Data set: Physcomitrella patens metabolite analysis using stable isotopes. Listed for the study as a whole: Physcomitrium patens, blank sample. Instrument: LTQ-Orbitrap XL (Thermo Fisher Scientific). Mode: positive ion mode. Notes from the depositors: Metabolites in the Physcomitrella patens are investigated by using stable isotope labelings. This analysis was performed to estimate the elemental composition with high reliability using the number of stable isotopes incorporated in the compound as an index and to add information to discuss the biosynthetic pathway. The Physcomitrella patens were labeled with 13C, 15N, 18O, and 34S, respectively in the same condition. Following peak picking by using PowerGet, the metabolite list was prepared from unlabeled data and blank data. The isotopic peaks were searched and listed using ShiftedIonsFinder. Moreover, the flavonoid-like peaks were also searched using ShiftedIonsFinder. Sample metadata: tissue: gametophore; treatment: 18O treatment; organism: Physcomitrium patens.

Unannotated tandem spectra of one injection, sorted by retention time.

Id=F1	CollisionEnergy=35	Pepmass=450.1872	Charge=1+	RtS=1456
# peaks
164.063; 43
182.154; 57
285.211; 56
303.089; 783
304.135; 39
309.008; 336
311.046; 999
321.118; 252
432.057; 830
433.161; 49

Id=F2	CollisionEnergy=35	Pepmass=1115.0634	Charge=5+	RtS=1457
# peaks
1081.323; 235
1085.445; 188
1279.307; 199
1331.457; 224
1352.684; 999
1356.249; 286
1357.148; 224
1365.013; 327
1368.476; 215
1369.141; 245

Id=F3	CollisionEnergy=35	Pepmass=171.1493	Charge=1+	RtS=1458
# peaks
111.076; 85
113.017; 66
125.031; 85
129.061; 223
130.122; 761
135.126; 199
148.084; 80
153.146; 999
158.907; 79
161.968; 109

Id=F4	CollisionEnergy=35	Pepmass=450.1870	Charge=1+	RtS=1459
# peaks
164.125; 49
182.171; 43
285.107; 45
303.093; 687
309.042; 312
311.085; 999
321.042; 223
414.359; 37
432.083; 784
433.093; 50

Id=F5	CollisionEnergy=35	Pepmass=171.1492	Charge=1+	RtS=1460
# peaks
89.122; 999
130.108; 52

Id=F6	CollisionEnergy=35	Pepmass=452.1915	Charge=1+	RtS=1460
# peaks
182.088; 37
305.168; 580
309.062; 150
310.347; 45
311.142; 434
313.030; 451
323.218; 191
416.210; 56
417.084; 43
434.109; 999

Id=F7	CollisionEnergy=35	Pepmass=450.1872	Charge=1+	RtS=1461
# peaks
164.104; 58
182.189; 43
303.090; 732
304.224; 52
309.086; 347
310.996; 999
312.208; 55
321.070; 234
432.051; 747
433.102; 108

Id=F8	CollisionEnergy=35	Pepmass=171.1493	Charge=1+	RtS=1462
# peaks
101.131; 120
112.908; 51
123.111; 44
127.146; 53
129.114; 145
129.971; 450
143.106; 239
153.159; 999
155.873; 63
159.137; 56

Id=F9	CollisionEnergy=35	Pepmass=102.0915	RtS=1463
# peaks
84.055; 700
89.086; 533
99.014; 999

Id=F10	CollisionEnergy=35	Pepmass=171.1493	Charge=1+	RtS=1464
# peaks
72.102; 999
73.106; 113
113.071; 31
129.010; 48
130.081; 124
143.126; 120

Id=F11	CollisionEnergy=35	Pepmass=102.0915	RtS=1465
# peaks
83.924; 142
85.037; 363
89.859; 999

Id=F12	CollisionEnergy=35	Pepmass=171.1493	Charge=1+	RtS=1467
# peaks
89.121; 999
130.069; 56
153.145; 69
